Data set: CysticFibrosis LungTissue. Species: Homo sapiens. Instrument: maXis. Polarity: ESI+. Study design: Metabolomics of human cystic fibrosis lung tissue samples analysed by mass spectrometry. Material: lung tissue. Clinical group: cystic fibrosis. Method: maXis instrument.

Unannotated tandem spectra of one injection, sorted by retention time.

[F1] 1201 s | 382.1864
160.0411 29; 183.0188 31; 292.8818 34; 296.8717 36; 299.8922 39; 310.9015 49; 312.8651 33; 314.8941 56; 326.0916 41; 337.3147 32; 340.8689 37; 346.8753 42; 351.3590 30; 359.1609 31; 379.1792 58; 379.6853 82; 380.1843 41; 382.1895 1000

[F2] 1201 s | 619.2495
118.0892 70; 290.1695 79; 332.8637 94; 358.1669 66; 446.8817 102; 491.8426 76; 497.0814 68; 503.0924 70; 509.8082 73; 516.8126 68; 545.2383 74; 552.1448 68; 561.2547 187; 562.2637 66; 578.7711 85; 590.1269 66; 595.2673 76; 619.2520 1000

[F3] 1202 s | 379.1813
161.0614 129; 189.0424 145; 246.1190 95; 254.8727 101; 266.8396 106; 272.8786 120; 290.8999 125; 297.9002 101; 308.9044 125; 321.1204 95; 328.8696 103; 331.8911 251; 348.9112 104; 358.3701 101; 359.8756 158; 360.8869 109; 372.8580 239; 379.1796 1000

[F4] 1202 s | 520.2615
195.1363 319; 229.0976 330; 358.7842 362; 360.8736 351; 376.2007 346; 387.1968 362; 400.4771 415; 407.1571 324; 407.7872 394; 440.1889 426; 462.7980 309; 463.8141 404; 464.7866 346; 468.8588 378; 479.4131 351; 499.4461 362; 507.4882 718; 520.2621 1000

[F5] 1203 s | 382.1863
277.0977 17; 290.8926 19; 293.9857 12; 308.9173 14; 313.2008 13; 316.2427 15; 319.8652 15; 323.8667 13; 326.6544 12; 332.3880 12; 350.8835 17; 357.8815 13; 359.8800 16; 379.1762 36; 379.6759 20; 380.1838 26; 380.6824 17; 382.1901 1000

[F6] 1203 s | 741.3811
157.0631 16; 538.3900 17; 539.4100 13; 555.2754 13; 578.7224 16; 580.9821 16; 590.0408 14; 616.3929 14; 622.2114 15; 704.6526 10; 739.3357 9; 741.3866 1000

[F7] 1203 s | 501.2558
347.8244 33; 360.3946 33; 368.8719 32; 376.8339 31; 413.8403 32; 423.8210 44; 428.8045 35; 452.7913 31; 453.1340 33; 460.8351 32; 462.8134 35; 464.4529 34; 472.9841 31; 491.3011 31; 498.2466 127; 498.7501 93; 499.2472 90; 501.2593 1000

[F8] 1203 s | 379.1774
153.0009 82; 189.0417 78; 227.1032 91; 230.1313 71; 273.9077 69; 277.0939 85; 282.1188 75; 289.9024 80; 304.1348 72; 320.3909 80; 335.8671 76; 336.9032 72; 338.8899 113; 354.8856 106; 354.9113 103; 357.1671 97; 359.8714 88; 379.1827 1000

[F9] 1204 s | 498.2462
312.3796 113; 315.3453 109; 330.8541 99; 334.4039 103; 349.0453 97; 372.2820 106; 391.4262 116; 398.8640 108; 418.0045 126; 423.0151 99; 433.1382 97; 436.8286 103; 446.3794 97; 453.1255 97; 474.0570 106; 492.7829 111; 496.1952 141; 498.2497 1000

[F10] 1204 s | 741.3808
129.1076 12; 149.1159 7; 283.1151 6; 467.2642 7; 506.9854 7; 582.9540 7; 585.1594 7; 590.0850 7; 596.9872 7; 607.6436 7; 614.6968 6; 677.4064 7; 687.7170 7; 739.2266 6; 741.3888 1000

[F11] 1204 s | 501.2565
320.8239 27; 322.1536 25; 367.8497 28; 368.8236 24; 378.1090 25; 380.8550 34; 394.3665 24; 414.5084 25; 418.7532 24; 426.8446 29; 443.2393 26; 444.8162 24; 450.5439 26; 476.2436 39; 498.2515 103; 498.7532 72; 499.2460 72; 501.2632 1000

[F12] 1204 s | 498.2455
233.0774 194; 341.1328 165; 360.8631 143; 369.3727 138; 369.8825 138; 394.2204 134; 400.3508 138; 407.8324 161; 419.8443 134; 422.0511 174; 426.8434 156; 428.8372 136; 444.4917 161; 462.3008 152; 468.5454 136; 476.2512 239; 496.1908 179; 498.2518 1000

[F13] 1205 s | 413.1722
189.0569 118; 270.8779 80; 282.8509 81; 336.8601 88; 350.8763 101; 351.8755 118; 368.8781 119; 369.3765 80; 379.1691 121; 382.1946 159; 386.8575 88; 390.1681 1000; 390.6731 454; 391.1778 288; 392.1861 79; 396.8705 88; 397.8882 87; 411.2042 83

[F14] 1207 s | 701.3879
410.8351 55; 447.8539 50; 550.2189 71; 635.2086 65; 641.4710 61; 666.8715 72; 698.3625 51; 701.3970 1000

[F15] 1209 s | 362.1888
230.9383 45; 279.8788 49; 288.8951 61; 290.9008 67; 291.9023 44; 293.9079 53; 300.9047 94; 305.8635 62; 318.9067 61; 320.8910 46; 326.0953 53; 330.3846 45; 336.8794 44; 347.8882 44; 359.1878 53; 359.6856 81; 360.1891 50; 362.1930 1000

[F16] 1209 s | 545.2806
374.8285 193; 392.8472 131; 408.3710 91; 428.8520 228; 430.8499 96; 442.7835 108; 446.8694 163; 453.8378 89; 464.8810 152; 476.5547 95; 480.4831 101; 499.3628 94; 507.4975 112; 520.7523 94; 542.2577 134; 542.2904 156; 543.2657 184; 545.2884 1000

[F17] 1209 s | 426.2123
290.9070 123; 291.8901 80; 298.0054 83; 318.8948 93; 326.1020 83; 328.8832 104; 340.3974 80; 350.8611 85; 357.8657 113; 361.1053 80; 365.8927 92; 368.6512 96; 369.3654 117; 370.3596 80; 372.8815 84; 389.3868 90; 421.5125 84; 426.2146 1000

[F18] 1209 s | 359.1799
145.0197 337; 233.0666 599; 251.0867 349; 263.8869 294; 264.2229 306; 271.9294 282; 288.8970 286; 299.8983 274; 308.9046 480; 310.3595 262; 318.8736 270; 326.0932 262; 329.8875 444; 331.2250 286; 336.9089 440; 338.3793 377; 357.1849 623; 359.1834 1000

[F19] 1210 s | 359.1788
174.0738 168; 189.0348 187; 206.1133 168; 259.0819 171; 263.8803 249; 264.8953 173; 271.0169 194; 271.9145 228; 272.8862 230; 274.9324 173; 290.8939 263; 291.8885 235; 299.9035 315; 310.2164 171; 320.8832 315; 321.1174 185; 348.8663 171; 359.1833 1000

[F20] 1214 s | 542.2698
332.8777 164; 350.8788 239; 410.8425 217; 428.8549 290; 430.8570 204; 446.8594 357; 450.3284 158; 464.8728 476; 465.8750 154; 466.8760 211; 470.7990 167; 482.8805 145; 498.4839 178; 498.9946 154; 507.4934 301; 507.9883 204; 509.9943 202; 542.2758 1000

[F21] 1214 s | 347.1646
212.9210 106; 223.9484 74; 242.8943 83; 250.9495 74; 252.9344 74; 282.8942 89; 284.9142 77; 293.8188 82; 299.2241 84; 299.9053 101; 306.9059 79; 311.9020 92; 322.9461 99; 324.3518 84; 327.8728 78; 329.8900 177; 339.8359 83; 347.1690 1000

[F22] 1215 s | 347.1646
239.9426 130; 252.9300 101; 254.8860 92; 257.8720 81; 260.3010 75; 260.9193 102; 281.9015 76; 283.0481 78; 284.9512 77; 288.8880 122; 290.8979 93; 294.9031 97; 299.8925 75; 302.8919 96; 316.9859 75; 335.8710 79; 340.8961 78; 347.1678 1000

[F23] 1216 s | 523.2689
247.1064 32; 315.0669 32; 345.0784 66; 398.8288 31; 407.8285 32; 428.3071 31; 429.8508 45; 432.4688 31; 438.8303 45; 482.1639 34; 486.4707 32; 498.2514 42; 498.7516 35; 507.9843 37; 520.2634 75; 520.7615 116; 521.2657 67; 523.2722 1000

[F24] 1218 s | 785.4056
312.1567 54; 444.1940 83; 607.4769 95; 646.2444 89; 679.7162 90; 734.6519 59; 748.9938 78; 783.7266 78; 785.4105 1000

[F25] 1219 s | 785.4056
199.1060 51; 209.1206 34; 480.3112 34; 560.9918 38; 627.7336 35; 632.2051 41; 639.7054 41; 654.6917 36; 674.0949 27; 674.7437 35; 686.6599 29; 767.7012 39; 785.4109 1000

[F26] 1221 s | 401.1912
160.0473 195; 174.0751 175; 225.8895 189; 297.7196 203; 316.8832 172; 320.8745 175; 331.1907 178; 335.8819 201; 358.8603 281; 362.3942 201; 362.8495 235; 365.3600 183; 366.1470 175; 367.3446 212; 371.1860 181; 379.6788 189; 390.8524 183; 401.1942 1000

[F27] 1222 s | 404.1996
160.0466 23; 233.0754 21; 240.9383 18; 288.9015 19; 289.9026 18; 309.8657 18; 336.8974 18; 340.8605 20; 346.1729 18; 348.8509 20; 350.8615 23; 360.3654 19; 364.8644 27; 380.1878 26; 391.8573 21; 401.1953 59; 401.6892 62; 404.2021 1000

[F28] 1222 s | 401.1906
139.0535 149; 261.1163 153; 277.0865 195; 290.7191 145; 294.1632 151; 305.1345 139; 311.8459 141; 328.8204 137; 329.8884 199; 330.8728 164; 332.8681 139; 335.1427 135; 354.0131 143; 358.3634 157; 379.1806 240; 379.6721 193; 399.2128 137; 401.1931 1000

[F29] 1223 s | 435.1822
163.0291 127; 233.0713 114; 327.9100 106; 342.8541 101; 360.8730 110; 363.3069 99; 378.8712 124; 391.8553 96; 397.8741 123; 400.8452 118; 404.2028 199; 404.6952 221; 412.1835 1000; 412.6850 376; 413.1823 227; 413.6887 134; 414.8693 127; 415.8936 137

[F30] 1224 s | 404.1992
233.0739 19; 288.8872 13; 289.8891 13; 292.3567 18; 298.8975 20; 344.9445 13; 358.8754 13; 362.9243 15; 365.3372 20; 366.8588 13; 379.6840 17; 380.1890 13; 387.8583 13; 389.1828 18; 401.1934 49; 401.6939 46; 402.2029 31; 404.2023 1000

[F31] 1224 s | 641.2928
314.8515 60; 410.8367 66; 430.8511 39; 442.2644 48; 446.8543 42; 448.8694 34; 449.1396 50; 454.4007 51; 459.5518 50; 464.8866 54; 514.8224 72; 525.2700 58; 529.4094 50; 577.2220 47; 583.2946 125; 584.3014 49; 600.8196 41; 641.2969 1000

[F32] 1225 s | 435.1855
189.0464 155; 233.0690 154; 234.0719 101; 314.8402 121; 332.8730 82; 350.8706 89; 368.8635 86; 368.8948 134; 378.8706 230; 387.0214 92; 394.8479 99; 396.8865 118; 404.2027 276; 404.6911 92; 412.1848 1000; 412.6866 232; 413.1909 91; 419.2114 82

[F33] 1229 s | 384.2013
170.9548 72; 177.1077 79; 254.8783 88; 260.9116 71; 272.8780 82; 282.8796 123; 290.9008 81; 299.9035 105; 312.8857 91; 318.9057 91; 328.8937 67; 329.8901 170; 345.8849 66; 346.8954 140; 348.0981 107; 351.1156 71; 369.8738 71; 384.2042 1000

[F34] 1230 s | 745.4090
620.4733 1000; 634.7601 870; 635.3792 855; 640.2396 826; 664.3838 986; 682.7319 841; 688.4012 725; 700.2458 884; 743.4225 826

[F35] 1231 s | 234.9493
107.9467 114; 132.9079 139; 140.9166 234; 158.9290 142; 186.9357 130; 191.9376 229; 193.9537 265; 195.9544 118; 198.9325 1000; 199.9306 120; 201.9404 156; 212.9589 123; 214.9204 178; 216.9409 681; 218.9340 123; 221.9259 139; 222.9452 203; 232.9225 144

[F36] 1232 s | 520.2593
231.0556 635; 282.0158 531; 372.1754 548; 399.1030 670; 414.1732 583; 416.1782 844; 425.0916 531; 436.3227 548; 438.1561 539; 440.2018 1000; 467.5483 565; 474.8052 548; 479.2755 696; 485.4541 609; 498.2516 687; 498.4898 844; 498.5337 565; 516.9183 565

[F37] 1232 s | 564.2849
133.0821 802; 170.0332 881; 187.0599 829; 298.2010 776; 381.0028 763; 389.4666 816; 392.8325 776; 446.8894 763; 450.2700 960; 454.7276 842; 493.7975 789; 516.8731 868; 529.2820 816; 532.7700 816; 533.9485 1000; 540.3072 816; 562.2885 855; 562.3514 921

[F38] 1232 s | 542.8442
276.9736 335; 332.8647 440; 374.8214 470; 392.8303 365; 410.8426 515; 428.8549 770; 439.1429 370; 442.4925 350; 446.8650 490; 464.8709 835; 473.7939 345; 477.9184 320; 484.8323 420; 489.5039 520; 498.4962 1000; 507.4989 570; 516.7900 330; 541.2517 440

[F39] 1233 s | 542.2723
229.1531 491; 314.8513 355; 332.8739 397; 350.8655 365; 356.1462 332; 368.8962 453; 410.8436 351; 428.8532 664; 446.8654 1000; 447.8360 351; 464.8710 822; 484.7907 406; 496.1770 365; 498.4899 477; 507.4984 509; 508.0108 575; 509.9997 551; 542.2725 967

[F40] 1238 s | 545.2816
191.1188 19; 233.0666 18; 251.0771 18; 392.8355 28; 410.8425 34; 428.8517 57; 429.8534 33; 446.8589 34; 464.8743 32; 465.8680 45; 498.4971 31; 520.2676 24; 520.7608 29; 521.7775 19; 542.2767 126; 542.7775 126; 543.2823 69; 545.2859 1000

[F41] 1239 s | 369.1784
226.1020 72; 255.8839 72; 285.8785 76; 302.8879 91; 305.9514 73; 309.8797 74; 312.9110 81; 315.8797 76; 322.9073 80; 327.8856 70; 330.4076 72; 330.9017 81; 332.3934 75; 337.8564 75; 339.8913 80; 346.8579 75; 354.8875 89; 369.1810 1000

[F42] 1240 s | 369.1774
168.0606 52; 233.1999 54; 269.9214 58; 274.3424 61; 282.8463 52; 302.0237 53; 304.3778 81; 316.8549 57; 318.8738 101; 320.8786 98; 324.9161 55; 326.1230 55; 329.8945 69; 336.8749 97; 337.8741 62; 354.8805 240; 361.3919 53; 369.1823 1000

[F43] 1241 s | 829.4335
104.0656 68; 136.0757 60; 199.1033 72; 209.1107 46; 227.1069 51; 228.0612 64; 261.1729 68; 274.9389 66; 329.0523 62; 363.2237 64; 388.1392 44; 713.6592 45; 718.6756 61; 759.5815 60; 776.6616 65; 781.1074 69; 829.4301 1000

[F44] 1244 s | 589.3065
184.1179 22; 292.9091 22; 323.1564 22; 473.7881 22; 479.3784 22; 488.1287 21; 488.8183 25; 489.4866 24; 497.4540 25; 503.7930 40; 551.7620 27; 553.2808 23; 585.7830 22; 586.3004 117; 586.8032 88; 587.1172 22; 587.3077 45; 589.3108 1000

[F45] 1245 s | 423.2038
133.0817 113; 141.0201 116; 277.8768 111; 328.8785 124; 344.3547 122; 354.8499 120; 359.8773 212; 368.8714 142; 370.1365 129; 380.8580 116; 382.8885 116; 389.0888 116; 395.1042 120; 398.9095 138; 400.8650 111; 401.0106 142; 421.2347 164; 423.2060 1000

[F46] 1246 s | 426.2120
290.8911 20; 291.9017 26; 306.1490 25; 311.8753 27; 312.8505 26; 316.8439 46; 318.8906 19; 329.8835 27; 330.3804 29; 332.8568 24; 336.8880 26; 352.8667 22; 358.8576 24; 359.8693 43; 423.2025 70; 423.7068 47; 424.5170 19; 426.2148 1000

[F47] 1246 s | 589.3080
329.7303 31; 348.1766 29; 437.0987 31; 458.8185 29; 476.8704 29; 488.5857 31; 493.7522 29; 497.8181 31; 501.4489 30; 508.8576 31; 546.2783 29; 547.0278 29; 571.8126 29; 586.3015 88; 586.8095 140; 587.2924 39; 587.8073 62; 589.3102 1000

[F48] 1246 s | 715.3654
149.0720 46; 159.0928 65; 217.9931 46; 229.1159 47; 284.1761 47; 313.1425 69; 413.2540 54; 431.1625 47; 504.8337 47; 556.2830 50; 561.7499 50; 582.2334 46; 598.8191 46; 612.7626 50; 622.3898 54; 696.3615 47; 711.6594 48; 715.3658 1000

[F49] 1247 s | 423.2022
143.0912 171; 174.0880 163; 183.0746 168; 224.8893 171; 233.8954 176; 290.8968 269; 299.8842 203; 321.8892 181; 328.3778 160; 329.8855 205; 348.1692 165; 366.8614 253; 382.8280 235; 390.8598 216; 404.1823 184; 405.8512 227; 415.7271 283; 423.2055 1000

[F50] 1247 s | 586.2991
159.0778 292; 163.0619 275; 428.8521 239; 430.4280 231; 433.8211 231; 446.8760 397; 484.8093 239; 485.9613 275; 487.2770 243; 499.7140 243; 503.3472 255; 539.8347 235; 548.7744 296; 556.3017 251; 561.2363 296; 564.2884 417; 566.7795 340; 586.3041 1000

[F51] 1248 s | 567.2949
133.0922 48; 155.0802 37; 392.8359 38; 409.8588 49; 435.1440 46; 442.2397 38; 448.8662 43; 451.3210 38; 455.0880 39; 501.4366 37; 505.1028 38; 524.7893 43; 530.4810 38; 556.7906 36; 564.2906 161; 564.7921 83; 565.2899 67; 567.2991 1000

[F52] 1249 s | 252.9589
158.9291 142; 164.9567 91; 194.9144 79; 198.9309 422; 199.9256 144; 200.9400 113; 205.9162 79; 208.9317 106; 212.9188 146; 213.9244 77; 214.9143 128; 216.9390 441; 221.9233 116; 230.9334 185; 232.9460 100; 234.9527 1000; 235.9517 128; 239.9337 126

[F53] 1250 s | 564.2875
133.0798 116; 382.9224 141; 388.8235 156; 409.4526 151; 420.8435 141; 448.8630 97; 474.7510 139; 479.8024 137; 488.3629 144; 496.8595 101; 497.8150 139; 499.2952 97; 504.7903 151; 514.9000 144; 542.2777 90; 545.3286 146; 557.2837 137; 564.2920 1000

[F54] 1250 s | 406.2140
136.0782 88; 232.9324 82; 282.9081 102; 290.9131 80; 293.7921 74; 321.8972 78; 324.3488 74; 357.8547 166; 361.8954 78; 366.8746 77; 373.1318 74; 379.8822 75; 383.8723 78; 389.8514 85; 403.7185 73; 404.1042 80; 404.2152 104; 406.2192 1000

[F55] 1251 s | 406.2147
189.0493 93; 197.9325 80; 214.9191 78; 232.9366 129; 251.0754 85; 254.8814 84; 261.8767 81; 312.8371 79; 319.3977 79; 358.8569 114; 366.8618 81; 368.8755 101; 373.1261 133; 382.8768 78; 391.8498 85; 403.2109 83; 404.1231 95; 406.2144 1000

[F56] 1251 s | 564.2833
133.0899 100; 217.1138 123; 384.1253 105; 449.8246 112; 450.5399 119; 457.7851 109; 471.4080 107; 482.4361 117; 496.1348 109; 496.5423 126; 499.4466 103; 516.3126 139; 517.7638 107; 537.7590 139; 542.2532 94; 542.7760 109; 556.8196 100; 564.2892 1000

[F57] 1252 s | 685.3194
120.0827 70; 129.0998 75; 133.0584 53; 171.1104 50; 173.1297 79; 201.1243 61; 219.1488 66; 227.1069 61; 256.7910 48; 258.1496 57; 275.1749 55; 388.2353 53; 627.3202 141; 628.3241 50; 642.8804 51; 644.8245 61; 644.8706 48; 685.3266 1000

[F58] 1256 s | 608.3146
160.0403 219; 416.2350 236; 419.2095 240; 467.7806 273; 494.7721 244; 496.3388 236; 512.7710 240; 514.7706 231; 523.3799 244; 548.7866 306; 549.7917 227; 550.7508 269; 553.7695 227; 559.7692 264; 562.2367 298; 572.7606 244; 583.2639 240; 608.3120 1000

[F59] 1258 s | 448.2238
254.9116 76; 320.8954 77; 332.7740 58; 367.3848 76; 369.8813 105; 371.8349 74; 380.8544 96; 392.8397 89; 407.2145 61; 414.8445 132; 414.8719 85; 428.8492 77; 432.8263 80; 432.8709 115; 435.2020 95; 445.2102 108; 445.7186 75; 448.2279 1000

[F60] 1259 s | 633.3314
425.9199 76; 426.1333 73; 438.3723 71; 509.8142 71; 519.8786 77; 521.5527 109; 566.1039 74; 572.9553 77; 582.2920 77; 586.2775 77; 586.7729 117; 587.0936 77; 588.4732 90; 588.7808 98; 630.3318 136; 630.8289 123; 631.3240 76; 633.3382 1000

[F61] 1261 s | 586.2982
137.0867 182; 279.1287 208; 285.1665 170; 396.2119 179; 401.3664 188; 458.2535 182; 488.8045 185; 498.8713 167; 519.2582 179; 528.5140 176; 532.6036 173; 532.7780 182; 555.2627 188; 560.2351 173; 565.3034 249; 575.4808 170; 578.8434 182; 586.3053 1000

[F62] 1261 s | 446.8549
183.0760 239; 233.0717 233; 238.0956 316; 251.1201 223; 271.9283 229; 304.1460 259; 359.8811 312; 360.1879 229; 394.8686 229; 405.2553 243; 423.2124 342; 424.8091 246; 428.8419 249; 432.8650 252; 435.2173 233; 438.2437 249; 445.2257 1000; 446.8543 276

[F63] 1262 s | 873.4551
216.1411 38; 229.1591 53; 532.7780 48; 610.8047 53; 727.2811 51; 873.4634 1000

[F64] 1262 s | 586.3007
401.1992 87; 412.2857 90; 422.5052 100; 425.8095 93; 461.4554 94; 464.8716 91; 483.8349 88; 487.7788 99; 509.5903 102; 511.7874 94; 512.7840 118; 521.6122 100; 526.8027 91; 564.2953 140; 565.7935 100; 576.7073 91; 579.9297 106; 586.3039 1000

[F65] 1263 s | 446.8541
183.0652 252; 241.0529 283; 271.9270 469; 282.1228 240; 287.8486 248; 350.8910 256; 359.8754 366; 360.8388 236; 366.8686 244; 367.0308 268; 391.8167 244; 412.8551 248; 414.8678 496; 428.8622 240; 429.8410 311; 434.8748 315; 435.2000 595; 445.2142 1000

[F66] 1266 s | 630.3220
253.0452 159; 409.1664 140; 428.4180 167; 455.6730 162; 479.5013 167; 527.3666 140; 530.1966 145; 544.0982 174; 558.1374 155; 576.8209 138; 584.4333 159; 591.7232 142; 605.7768 205; 608.8841 142; 622.3856 142; 626.7962 155; 628.2970 152; 630.3312 1000

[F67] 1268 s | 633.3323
131.0715 19; 177.1155 18; 296.8705 25; 349.0722 18; 480.4864 20; 537.2201 18; 538.1191 18; 566.7574 18; 566.9041 17; 577.7963 17; 587.2637 26; 589.3083 20; 609.7880 27; 613.7416 18; 630.3276 128; 630.8367 79; 631.3409 24; 633.3379 1000

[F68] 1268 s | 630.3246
157.9943 240; 177.1103 281; 365.1402 229; 501.6639 229; 508.5002 217; 525.7842 262; 552.3792 169; 556.2875 180; 570.2795 221; 579.3378 176; 586.7918 165; 605.2698 468; 605.7761 195; 612.1075 229; 620.2577 165; 627.2866 401; 628.3029 229; 630.3253 1000

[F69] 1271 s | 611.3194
146.0390 14; 327.1404 14; 407.1706 14; 410.0240 15; 439.4348 14; 439.8808 14; 467.0627 14; 531.7485 14; 548.7915 18; 564.9554 14; 567.7951 16; 586.2921 21; 590.7545 15; 601.2654 14; 608.3144 142; 608.8112 83; 609.3100 39; 611.3268 1000

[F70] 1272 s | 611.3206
120.0836 11; 157.0882 9; 341.2119 8; 410.8412 8; 458.1848 8; 500.7419 8; 514.0560 8; 514.2994 8; 564.7610 8; 577.7526 8; 585.2412 8; 588.4922 8; 607.7965 9; 608.3157 108; 608.8203 68; 609.3151 50; 609.8135 26; 611.3241 1000

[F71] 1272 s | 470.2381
186.0604 56; 248.0385 52; 336.1845 52; 392.8242 51; 401.7961 53; 410.8093 60; 412.8721 81; 421.5162 58; 426.1125 59; 428.8336 92; 439.5135 53; 444.1522 50; 444.8759 100; 446.8525 103; 450.8690 60; 467.2304 89; 468.2450 59; 470.2433 1000

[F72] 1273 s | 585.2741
303.3694 271; 311.0636 249; 444.1271 262; 458.7428 271; 458.8191 266; 460.0677 283; 472.8116 322; 473.1100 249; 477.1967 253; 482.3572 283; 489.1271 275; 492.2187 253; 512.7676 301; 513.2495 296; 570.4403 258; 580.0486 258; 582.2642 434; 585.2782 1000

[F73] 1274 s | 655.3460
165.8770 24; 387.0634 42; 483.7248 24; 484.3065 25; 492.4789 25; 518.7296 23; 528.2943 24; 530.9797 24; 542.5364 23; 548.1962 25; 579.5028 27; 608.7709 36; 630.2972 34; 652.3405 52; 652.8475 70; 653.3395 55; 653.8213 33; 655.3511 1000

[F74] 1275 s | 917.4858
137.0310 147; 870.0366 161; 917.4888 1000
